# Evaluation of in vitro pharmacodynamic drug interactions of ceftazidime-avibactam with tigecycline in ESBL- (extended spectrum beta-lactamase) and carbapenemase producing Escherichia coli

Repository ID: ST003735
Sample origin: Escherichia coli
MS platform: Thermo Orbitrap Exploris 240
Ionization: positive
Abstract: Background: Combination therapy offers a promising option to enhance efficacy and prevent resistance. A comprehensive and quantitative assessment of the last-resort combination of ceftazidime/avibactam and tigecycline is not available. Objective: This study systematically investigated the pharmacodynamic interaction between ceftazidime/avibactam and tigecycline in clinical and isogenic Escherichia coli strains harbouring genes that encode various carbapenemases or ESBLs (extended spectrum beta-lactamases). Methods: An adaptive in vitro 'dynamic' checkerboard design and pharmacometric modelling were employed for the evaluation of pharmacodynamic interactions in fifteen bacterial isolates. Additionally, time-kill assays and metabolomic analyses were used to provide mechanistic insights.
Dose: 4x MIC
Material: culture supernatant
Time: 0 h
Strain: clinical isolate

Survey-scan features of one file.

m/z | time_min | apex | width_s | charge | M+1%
483.2921 | 6.17 | 6.1e5 | 12 | - | -
157.1333 | 6.19 | 2.3e6 | 6 | 1 | 10
527.2819 | 6.19 | 2.0e6 | 7 | 1 | 33
556.3334 | 6.19 | 1.1e6 | 9 | 1 | 29
313.1214 | 6.19 | 8.8e5 | 7 | - | -
185.1283 | 6.19 | 8.6e5 | 11 | - | -
443.2497 | 6.20 | 4.0e6 | 13 | 1 | 22
457.2654 | 6.20 | 2.0e6 | 14 | 1 | 21
575.3477 | 6.20 | 7.9e5 | 7 | - | -
204.1362 | 6.20 | 7.5e5 | 10 | - | -
345.2244 | 6.20 | 6.3e5 | 7 | - | -
308.1239 | 6.20 | 6.2e5 | 6 | - | -
375.1548 | 6.20 | 6.1e5 | 6 | - | -
151.0616 | 6.22 | 6.7e6 | 6 | - | -
419.1447 | 6.22 | 4.1e6 | 6 | 1 | 21
60.0554 | 6.22 | 2.3e6 | 4 | - | -
369.2494 | 6.22 | 7.9e5 | 10 | 1 | 24
457.2766 | 6.24 | 6.5e5 | 6 | - | -
588.3595 | 6.25 | 8.2e5 | 7 | 1 | 29
683.3713 | 6.25 | 8.0e5 | 17 | 1 | 30
733.4332 | 6.25 | 7.3e5 | 7 | 1 | 40
433.2766 | 6.27 | 8.7e5 | 6 | - | -
555.2443 | 6.28 | 1.1e6 | 16 | - | -
177.1345 | 6.28 | 6.4e5 | 7 | - | -
473.2827 | 6.30 | 1.7e6 | 7 | 1 | 19
209.1283 | 6.30 | 1.6e6 | 12 | - | -
508.2873 | 6.30 | 1.2e6 | 7 | 1 | 28
456.2085 | 6.31 | 8.0e5 | 6 | 1 | 25
419.2610 | 6.33 | 3.3e6 | 9 | 1 | 22
414.2344 | 6.33 | 3.2e6 | 9 | 1 | 23
74.0599 | 6.33 | 1.1e6 | 4 | - | -
215.1441 | 6.33 | 9.8e5 | 9 | - | -
471.2208 | 6.33 | 7.0e5 | 14 | - | -
487.1948 | 6.33 | 6.4e5 | 14 | 1 | 32
449.2391 | 6.34 | 5.2e6 | 12 | 1 | 26
585.3598 | 6.34 | 2.2e6 | 11 | 1 | 27
280.1369 | 6.34 | 2.2e6 | 16 | - | -
200.1029 | 6.34 | 1.7e6 | 17 | 1 | 10
215.1318 | 6.34 | 1.0e6 | 11 | - | -
195.0873 | 6.34 | 9.0e5 | 4 | - | -
217.1459 | 6.34 | 6.7e5 | 10 | - | -
431.2497 | 6.34 | 6.2e5 | 10 | - | -
226.1298 | 6.36 | 3.1e6 | 7 | 1 | 10
441.2340 | 6.36 | 2.4e6 | 18 | 1 | 22
172.0967 | 6.36 | 2.4e6 | 7 | 1 | 14
120.0806 | 6.38 | 5.2e6 | 37 | - | -
320.1714 | 6.38 | 4.4e6 | 7 | 1 | 20
191.1178 | 6.38 | 8.9e5 | 7 | - | -
398.1685 | 6.39 | 6.2e6 | 7 | 1 | 19
382.1945 | 6.39 | 5.7e6 | 6 | 1 | 20
719.4172 | 6.39 | 4.8e6 | 5 | 1 | 45
145.1082 | 6.39 | 4.2e6 | 7 | - | -
574.3440 | 6.39 | 3.8e6 | 6 | 1 | 25
491.2497 | 6.39 | 3.4e6 | 8 | 1 | 31
243.1337 | 6.39 | 3.4e6 | 15 | 1 | 12
582.3239 | 6.39 | 2.7e6 | 8 | 1 | 30
380.1925 | 6.39 | 2.6e6 | 7 | 1 | 16
638.3386 | 6.39 | 1.3e6 | 6 | 1 | 39
741.3992 | 6.39 | 1.2e6 | 6 | 1 | 46
157.0970 | 6.39 | 1.0e6 | 6 | - | -
361.2097 | 6.39 | 8.7e5 | 6 | - | -
415.2657 | 6.39 | 8.5e5 | 6 | - | -
472.2759 | 6.39 | 7.7e5 | 8 | - | -
675.3911 | 6.39 | 6.9e5 | 6 | 1 | 38
757.3729 | 6.39 | 6.6e5 | 6 | - | -
84.0806 | 6.39 | 6.3e5 | 25 | - | -
645.4168 | 6.39 | 5.7e5 | 7 | - | -
146.0922 | 6.41 | 4.2e6 | 3 | - | -
234.1464 | 6.41 | 2.0e6 | 10 | - | -
130.0497 | 6.41 | 1.9e6 | 9 | 1 | 9
212.0375 | 6.41 | 1.0e6 | 7 | - | -
592.3545 | 6.41 | 9.6e5 | 6 | 1 | 24
444.2447 | 6.41 | 9.1e5 | 8 | 1 | 25
197.1283 | 6.41 | 8.5e5 | 8 | - | -
74.0586 | 6.41 | 7.3e5 | 11 | - | -
187.1439 | 6.42 | 5.0e6 | 12 | 1 | 12
281.1492 | 6.42 | 3.6e6 | 7 | 1 | 18
74.0599 | 6.42 | 2.4e6 | 10 | - | -
271.1053 | 6.42 | 1.2e6 | 7 | - | -
238.1071 | 6.42 | 1.0e6 | 7 | - | -
315.2216 | 6.42 | 1.0e6 | 19 | - | -
255.1312 | 6.44 | 2.9e6 | 9 | 1 | 13
126.0773 | 6.44 | 1.4e6 | 9 | - | -
366.2021 | 6.44 | 1.2e6 | 7 | 1 | 22
327.1183 | 6.44 | 9.6e5 | 6 | - | -
215.1335 | 6.44 | 5.9e5 | 10 | - | -
122.0810 | 6.45 | 6.6e6 | 39 | - | -
397.2555 | 6.45 | 1.2e6 | 9 | 1 | 18
359.1446 | 6.47 | 3.4e6 | 6 | - | -
499.2756 | 6.47 | 2.1e6 | 10 | 1 | 25
591.2865 | 6.47 | 7.0e5 | 7 | 1 | 26
530.3177 | 6.47 | 6.7e5 | 21 | - | -
338.1683 | 6.48 | 1.1e6 | 8 | 1 | 16
488.2530 | 6.48 | 6.9e5 | 19 | - | -
354.1422 | 6.48 | 6.5e5 | 19 | - | -
320.1965 | 6.50 | 6.4e6 | 14 | 1 | 19
195.0875 | 6.51 | 1.6e6 | 14 | - | -
346.1970 | 6.51 | 1.5e6 | 13 | - | -
456.2447 | 6.51 | 1.1e6 | 9 | 1 | 23
313.1214 | 6.51 | 1.0e6 | 6 | - | -
387.2599 | 6.51 | 9.0e5 | 7 | - | -
97.0759 | 6.51 | 6.3e5 | 12 | - | -
521.2712 | 6.53 | 1.8e6 | 6 | 1 | 23
130.0861 | 6.53 | 1.8e6 | 6 | - | -
415.2548 | 6.53 | 9.7e5 | 7 | 1 | 22
419.2498 | 6.53 | 9.0e5 | 8 | 1 | 26
173.1283 | 6.53 | 8.2e5 | 33 | - | -
87.0996 | 6.55 | 9.6e5 | 23 | - | -
462.2320 | 6.55 | 9.5e5 | 8 | - | -
118.0832 | 6.55 | 9.4e5 | 7 | - | -
556.3334 | 6.55 | 6.1e5 | 12 | - | -
376.1861 | 6.56 | 2.3e6 | 7 | 1 | 22
76.0940 | 6.56 | 1.6e6 | 6 | - | -
416.1788 | 6.56 | 1.2e6 | 6 | 1 | 24
391.1167 | 6.56 | 7.5e5 | 5 | - | -
432.1528 | 6.56 | 7.5e5 | 6 | - | -
463.2658 | 6.56 | 7.4e5 | 6 | - | -
369.1530 | 6.56 | 6.8e5 | 7 | - | -
301.1754 | 6.56 | 6.7e5 | 7 | - | -
331.1973 | 6.58 | 3.2e6 | 7 | 1 | 18
412.1824 | 6.58 | 2.3e6 | 6 | 1 | 16
148.0967 | 6.58 | 1.2e6 | 18 | - | -
199.1076 | 6.58 | 1.1e6 | 10 | - | -
353.1792 | 6.58 | 8.2e5 | 8 | - | -
175.1076 | 6.58 | 6.9e5 | 6 | - | -
598.3185 | 6.58 | 6.4e5 | 10 | 1 | 28
448.2761 | 6.59 | 1.5e6 | 6 | 1 | 24
455.2498 | 6.59 | 1.4e6 | 7 | 1 | 21
529.2974 | 6.61 | 2.9e6 | 6 | 1 | 21
118.0832 | 6.61 | 2.8e6 | 6 | - | -
245.1606 | 6.61 | 1.6e6 | 6 | - | -
529.2612 | 6.61 | 9.2e5 | 6 | 1 | 34
214.1549 | 6.61 | 7.5e5 | 12 | - | -
83.0490 | 6.62 | 1.3e6 | 6 | - | -
288.1916 | 6.62 | 1.0e6 | 8 | - | -
241.1545 | 6.62 | 9.8e5 | 19 | - | -
435.2811 | 6.62 | 9.1e5 | 5 | - | -
286.1759 | 6.64 | 6.7e6 | 9 | 1 | 15
73.0840 | 6.64 | 6.7e6 | 4 | 1 | 3
316.1863 | 6.64 | 6.4e6 | 30 | 1 | 16
421.2653 | 6.64 | 2.5e6 | 5 | 1 | 19
326.1683 | 6.64 | 2.2e6 | 6 | 1 | 12
342.1423 | 6.64 | 1.7e6 | 6 | 1 | 13
518.3179 | 6.64 | 1.2e6 | 10 | 1 | 22
403.2550 | 6.64 | 9.3e5 | 5 | - | -
477.2912 | 6.64 | 6.3e5 | 6 | - | -
82.0650 | 6.64 | 5.7e5 | 6 | - | -
476.2236 | 6.65 | 1.5e6 | 6 | 1 | 26
518.2338 | 6.65 | 1.2e6 | 5 | - | -
245.1494 | 6.65 | 9.4e5 | 12 | - | -
516.3023 | 6.65 | 9.0e5 | 6 | - | -
324.1318 | 6.65 | 8.4e5 | 6 | - | -
313.1326 | 6.65 | 8.3e5 | 10 | - | -
308.1576 | 6.65 | 7.5e5 | 7 | - | -
359.1446 | 6.67 | 3.3e6 | 6 | 1 | 18
401.1551 | 6.67 | 3.0e6 | 5 | 1 | 18
118.0894 | 6.67 | 2.4e6 | 6 | - | -
118.1035 | 6.67 | 1.2e6 | 10 | - | -
661.3754 | 6.67 | 9.8e5 | 5 | - | -
118.0910 | 6.67 | 6.6e5 | 6 | - | -
73.0777 | 6.67 | 5.7e5 | 11 | - | -
156.0766 | 6.68 | 1.2e6 | 8 | - | -
72.0823 | 6.68 | 1.1e6 | 4 | - | -
118.0680 | 6.68 | 1.0e6 | 8 | - | -
118.0757 | 6.68 | 7.2e5 | 5 | - | -
318.2020 | 6.70 | 5.5e6 | 11 | 1 | 16
123.1028 | 6.70 | 4.4e6 | 13 | - | -
76.0940 | 6.70 | 2.8e6 | 10 | - | -
429.2704 | 6.70 | 1.6e6 | 6 | 1 | 18
119.0831 | 6.70 | 1.3e6 | 10 | - | -
475.2215 | 6.70 | 1.2e6 | 5 | - | -
383.2398 | 6.70 | 1.1e6 | 10 | - | -
116.0528 | 6.70 | 7.7e5 | 4 | - | -
316.1975 | 6.70 | 6.0e5 | 11 | - | -
300.2027 | 6.72 | 3.3e6 | 10 | 1 | 16
553.3337 | 6.72 | 2.4e6 | 19 | 1 | 31
312.1664 | 6.72 | 1.0e6 | 7 | 1 | 24
600.3339 | 6.72 | 9.7e5 | 12 | 1 | 23
344.1449 | 6.73 | 4.5e6 | 6 | 1 | 15
178.0861 | 6.73 | 1.2e6 | 6 | - | -
366.1269 | 6.73 | 9.4e5 | 5 | - | -
683.3709 | 6.73 | 7.2e5 | 10 | 1 | 40
382.1006 | 6.73 | 5.9e5 | 4 | - | -
484.2872 | 6.75 | 2.9e6 | 7 | 1 | 22
459.2081 | 6.75 | 2.9e6 | 6 | 1 | 19
305.1129 | 6.75 | 1.6e6 | 5 | - | -
483.1691 | 6.76 | 6.4e5 | 6 | - | -
198.1235 | 6.78 | 4.4e6 | 10 | 1 | 11
116.0666 | 6.78 | 3.8e6 | 5 | - | -
116.0533 | 6.78 | 3.3e6 | 5 | - | -
513.2661 | 6.78 | 7.8e5 | 7 | - | -
344.1810 | 6.78 | 6.3e5 | 6 | - | -
116.0635 | 6.79 | 1.6e6 | 15 | - | -
116.0863 | 6.79 | 1.5e6 | 8 | - | -
181.0970 | 6.79 | 1.2e6 | 10 | - | -
431.2496 | 6.79 | 1.1e6 | 6 | - | -
260.1602 | 6.81 | 4.2e6 | 6 | 1 | 14
116.0875 | 6.81 | 3.4e6 | 5 | - | -
376.1897 | 6.81 | 1.9e6 | 7 | - | -
116.0605 | 6.81 | 1.5e6 | 11 | - | -
171.1126 | 6.81 | 1.3e6 | 12 | - | -
375.2235 | 6.81 | 1.3e6 | 6 | - | -
282.1421 | 6.81 | 1.2e6 | 6 | - | -
70.0572 | 6.81 | 6.3e5 | 14 | - | -
147.1126 | 6.81 | 5.8e5 | 33 | - | -
292.1652 | 6.82 | 5.9e6 | 7 | 1 | 17
461.2600 | 6.82 | 4.7e6 | 6 | 1 | 27
519.2529 | 6.82 | 3.4e6 | 6 | 1 | 24
200.1140 | 6.82 | 3.3e6 | 6 | - | -
330.2020 | 6.82 | 3.3e6 | 7 | 1 | 20
516.2181 | 6.82 | 2.4e6 | 5 | 1 | 23
401.1549 | 6.82 | 1.8e6 | 5 | - | -
535.2271 | 6.82 | 1.3e6 | 7 | - | -
199.1440 | 6.82 | 1.2e6 | 7 | - | -
131.0813 | 6.82 | 8.5e5 | 7 | - | -
352.1839 | 6.82 | 6.8e5 | 5 | - | -
274.1759 | 6.84 | 5.6e6 | 7 | 1 | 15
228.1452 | 6.84 | 4.9e6 | 7 | - | -
275.2074 | 6.84 | 2.0e6 | 27 | 1 | 15
296.1577 | 6.84 | 1.1e6 | 6 | - | -
68.0493 | 6.84 | 1.0e6 | 7 | - | -
211.1050 | 6.84 | 7.6e5 | 6 | - | -
313.1325 | 6.84 | 7.3e5 | 7 | - | -
568.3081 | 6.84 | 6.2e5 | 6 | - | -
286.2121 | 6.86 | 3.8e6 | 9 | 1 | 18
223.1075 | 6.86 | 1.7e6 | 5 | - | -
399.1083 | 6.86 | 1.3e6 | 9 | - | -
514.1711 | 6.86 | 1.2e6 | 8 | - | -
412.1897 | 6.86 | 1.1e6 | 8 | - | -
570.3238 | 6.86 | 8.5e5 | 8 | - | -
417.2338 | 6.86 | 7.2e5 | 9 | - | -
303.1310 | 6.86 | 6.9e5 | 5 | - | -
425.1793 | 6.86 | 5.9e5 | 4 | - | -
365.1791 | 6.87 | 3.3e6 | 7 | - | -
381.1530 | 6.87 | 1.2e6 | 7 | - | -
71.0620 | 6.87 | 1.1e6 | 10 | - | -
555.3127 | 6.87 | 1.0e6 | 11 | - | -
361.2093 | 6.87 | 7.6e5 | 9 | - | -
633.3804 | 6.87 | 7.1e5 | 5 | - | -
675.3915 | 6.87 | 6.6e5 | 11 | - | -
645.4175 | 6.87 | 6.2e5 | 6 | - | -
640.3542 | 6.89 | 6.6e6 | 5 | 1 | 30
318.1444 | 6.89 | 5.3e6 | 9 | 1 | 24
398.1684 | 6.89 | 4.4e6 | 7 | 1 | 15
702.4022 | 6.89 | 3.7e6 | 6 | 1 | 35
116.0523 | 6.89 | 3.0e6 | 6 | - | -
116.0770 | 6.89 | 2.6e6 | 6 | - | -
116.0377 | 6.89 | 1.3e6 | 12 | - | -
228.4166 | 6.89 | 1.3e6 | 13 | - | -
182.0810 | 6.89 | 1.1e6 | 7 | - | -
68.0493 | 6.89 | 7.9e5 | 6 | - | -
746.4281 | 6.89 | 7.2e5 | 6 | - | -
623.3390 | 6.89 | 5.6e5 | 4 | - | -
213.1596 | 6.90 | 4.5e6 | 6 | - | -
741.3991 | 6.90 | 3.9e6 | 5 | 1 | 39
572.3281 | 6.90 | 3.0e6 | 7 | 1 | 29
475.2757 | 6.90 | 2.9e6 | 6 | 1 | 29
185.1647 | 6.90 | 1.8e6 | 5 | - | -
677.3488 | 6.90 | 1.1e6 | 6 | - | -
72.0795 | 6.90 | 1.0e6 | 6 | - | -
148.0603 | 6.90 | 8.3e5 | 7 | - | -
247.1285 | 6.90 | 7.0e5 | 5 | - | -
561.2909 | 6.90 | 6.8e5 | 4 | - | -
143.1177 | 6.92 | 2.3e6 | 12 | - | -
74.0784 | 6.92 | 1.2e6 | 13 | - | -
592.3542 | 6.92 | 1.2e6 | 6 | 1 | 45
517.2972 | 6.92 | 1.1e6 | 5 | - | -
312.1662 | 6.92 | 9.0e5 | 6 | - | -
638.3395 | 6.92 | 7.5e5 | 9 | - | -
70.0569 | 6.92 | 7.4e5 | 8 | - | -
412.2186 | 6.92 | 5.7e5 | 13 | - | -
717.4020 | 6.93 | 5.6e6 | 5 | 1 | 38
458.1917 | 6.93 | 3.7e6 | 5 | 1 | 27
116.0875 | 6.95 | 4.4e6 | 9 | - | -
396.1528 | 6.95 | 1.7e6 | 5 | - | -
700.3862 | 6.95 | 1.3e6 | 6 | 1 | 21
399.2348 | 6.95 | 9.7e5 | 8 | - | -
359.1936 | 6.95 | 7.7e5 | 6 | - | -
380.1788 | 6.96 | 4.9e6 | 5 | 1 | 15
715.3859 | 6.96 | 4.6e6 | 5 | 1 | 40
346.1969 | 6.96 | 3.8e6 | 5 | 1 | 11
570.3121 | 6.96 | 1.9e6 | 5 | - | -
271.1286 | 6.96 | 1.5e6 | 6 | - | -
636.3264 | 6.96 | 1.4e6 | 5 | 1 | 31
744.4120 | 6.96 | 1.1e6 | 6 | 1 | 41
515.2814 | 6.96 | 1.1e6 | 6 | - | -
737.3677 | 6.96 | 6.1e5 | 4 | - | -
239.1136 | 6.98 | 4.3e6 | 19 | 1 | 11
409.2053 | 6.98 | 1.4e6 | 14 | 1 | 27
221.0951 | 6.98 | 9.5e5 | 4 | - | -
443.2605 | 6.98 | 6.0e5 | 4 | - | -
333.3342 | 6.98 | 5.8e5 | 17 | - | -
366.1768 | 6.99 | 2.1e6 | 7 | 1 | 16
240.1341 | 6.99 | 1.6e6 | 9 | - | -
280.1404 | 6.99 | 1.0e6 | 12 | - | -
503.2706 | 6.99 | 8.6e5 | 5 | - | -
513.2372 | 6.99 | 8.4e5 | 6 | - | -
228.4183 | 6.99 | 6.7e5 | 4 | - | -
142.0861 | 6.99 | 6.3e5 | 21 | - | -
425.1790 | 6.99 | 5.9e5 | 6 | - | -
275.1235 | 7.01 | 1.8e6 | 5 | - | -
507.2442 | 7.01 | 1.7e6 | 22 | - | -
442.1968 | 7.01 | 1.5e6 | 5 | 1 | 27
451.2183 | 7.01 | 1.3e6 | 5 | - | -
195.0875 | 7.03 | 1.8e6 | 13 | 1 | 11
237.0868 | 7.04 | 6.1e6 | 9 | 1 | 12
495.2446 | 7.04 | 2.3e6 | 5 | 1 | 20
440.2135 | 7.04 | 7.3e5 | 13 | 1 | 29
177.1021 | 7.04 | 6.6e5 | 7 | - | -
400.2187 | 7.06 | 1.5e6 | 11 | - | -
491.2528 | 7.06 | 9.2e5 | 9 | 1 | 34
431.2495 | 7.06 | 7.0e5 | 13 | 1 | 25
122.0810 | 7.07 | 6.5e6 | 8 | - | -
187.1076 | 7.07 | 3.2e6 | 21 | - | -
281.1605 | 7.07 | 2.9e6 | 7 | 1 | 10
402.2133 | 7.07 | 1.7e6 | 7 | 1 | 24
509.2603 | 7.07 | 1.2e6 | 6 | - | -
378.1690 | 7.09 | 4.5e6 | 6 | 1 | 16
246.1446 | 7.09 | 1.5e6 | 6 | 1 | 13
267.1337 | 7.09 | 1.4e6 | 6 | 1 | 15
599.3390 | 7.09 | 1.3e6 | 12 | 1 | 31
317.1815 | 7.09 | 5.9e5 | 6 | - | -
443.2608 | 7.10 | 7.6e5 | 5 | - | -
429.2339 | 7.10 | 6.2e5 | 5 | - | -
310.1758 | 7.12 | 6.1e5 | 15 | - | -
459.2556 | 7.12 | 6.0e5 | 6 | - | -
104.0527 | 7.13 | 2.6e6 | 6 | - | -
496.2871 | 7.13 | 2.4e6 | 7 | 1 | 24
566.2925 | 7.13 | 1.2e6 | 7 | 1 | 24
173.0918 | 7.13 | 1.1e6 | 6 | - | -
302.1818 | 7.13 | 1.1e6 | 6 | - | -
217.1181 | 7.13 | 9.4e5 | 21 | - | -
470.2604 | 7.13 | 9.2e5 | 6 | - | -
339.1660 | 7.13 | 7.6e5 | 6 | - | -
417.1798 | 7.13 | 6.9e5 | 6 | 1 | 39
353.1816 | 7.13 | 6.9e5 | 6 | - | -
286.1758 | 7.13 | 6.8e5 | 15 | - | -
272.1966 | 7.15 | 5.9e6 | 6 | 1 | 14
527.2815 | 7.15 | 1.6e6 | 17 | 1 | 23
477.2369 | 7.15 | 1.1e6 | 10 | 1 | 23
334.1970 | 7.15 | 6.1e5 | 9 | - | -
399.2346 | 7.17 | 6.4e6 | 6 | 1 | 17
358.1605 | 7.17 | 2.0e6 | 5 | 1 | 17
371.2285 | 7.17 | 1.6e6 | 6 | 1 | 18
313.1213 | 7.18 | 2.3e6 | 7 | 1 | 14
230.0921 | 7.18 | 1.1e6 | 13 | - | -
356.1449 | 7.18 | 9.8e5 | 8 | - | -
132.0653 | 7.18 | 6.1e5 | 75 | - | -
513.2813 | 7.20 | 4.1e6 | 9 | 1 | 24
143.1177 | 7.20 | 3.4e6 | 7 | 1 | 10
171.1126 | 7.20 | 1.5e6 | 6 | - | -
463.2157 | 7.20 | 1.5e6 | 7 | 1 | 23
189.1275 | 7.20 | 1.1e6 | 3 | - | -
191.1274 | 7.20 | 5.7e5 | 6 | - | -
523.2392 | 7.21 | 1.5e6 | 6 | 1 | 30
280.1303 | 7.21 | 1.5e6 | 7 | - | -
120.0653 | 7.21 | 1.4e6 | 64 | - | -
468.2812 | 7.23 | 9.3e5 | 8 | - | -
301.1151 | 7.23 | 9.0e5 | 6 | - | -
321.1683 | 7.23 | 6.9e5 | 6 | - | -
557.2598 | 7.24 | 5.7e6 | 5 | 1 | 32
70.0638 | 7.24 | 3.5e6 | 7 | - | -
280.1311 | 7.24 | 2.0e6 | 4 | - | -
220.1307 | 7.24 | 1.5e6 | 9 | - | -
345.1289 | 7.24 | 8.4e5 | 6 | - | -
69.7839 | 7.24 | 8.1e5 | 7 | - | -
60.0432 | 7.24 | 7.6e5 | 10 | - | -
74.0599 | 7.24 | 6.7e5 | 4 | - | -
622.3069 | 7.24 | 6.7e5 | 4 | - | -
60.0442 | 7.24 | 5.8e5 | 5 | - | -
90.0548 | 7.26 | 2.0e6 | 56 | - | -
568.2965 | 7.26 | 1.1e6 | 8 | 1 | 32
350.1741 | 7.26 | 8.7e5 | 9 | - | -
607.3080 | 7.26 | 6.6e5 | 5 | - | -
228.4175 | 7.26 | 6.4e5 | 16 | - | -
489.2548 | 7.27 | 1.1e6 | 19 | - | -
329.1815 | 7.29 | 5.7e6 | 6 | 1 | 18
447.2444 | 7.29 | 5.2e6 | 6 | 1 | 24
409.1713 | 7.29 | 5.1e6 | 12 | - | -
692.3604 | 7.29 | 2.4e6 | 6 | 1 | 35
475.2391 | 7.29 | 1.0e6 | 5 | - | -
74.0598 | 7.29 | 6.7e5 | 4 | - | -
471.2555 | 7.30 | 2.9e6 | 13 | 1 | 24
571.4167 | 7.30 | 2.0e6 | 8 | 1 | 27
260.1602 | 7.30 | 1.5e6 | 6 | - | -
400.2186 | 7.30 | 1.3e6 | 6 | - | -
302.1707 | 7.30 | 1.2e6 | 11 | 1 | 19
276.1339 | 7.30 | 8.3e5 | 5 | - | -
360.1544 | 7.30 | 6.3e5 | 6 | - | -
626.3496 | 7.32 | 4.3e6 | 6 | 1 | 32
452.1900 | 7.32 | 2.6e6 | 6 | 1 | 19
251.1135 | 7.32 | 1.8e6 | 5 | 1 | 14
305.1127 | 7.32 | 1.2e6 | 6 | - | -
357.2129 | 7.32 | 1.2e6 | 28 | - | -
285.1012 | 7.32 | 1.1e6 | 8 | - | -
404.2264 | 7.32 | 9.2e5 | 5 | - | -
478.2865 | 7.32 | 7.6e5 | 5 | - | -
594.3604 | 7.32 | 6.2e5 | 5 | - | -
526.2498 | 7.32 | 6.0e5 | 5 | - | -
577.2607 | 7.32 | 6.0e5 | 6 | - | -
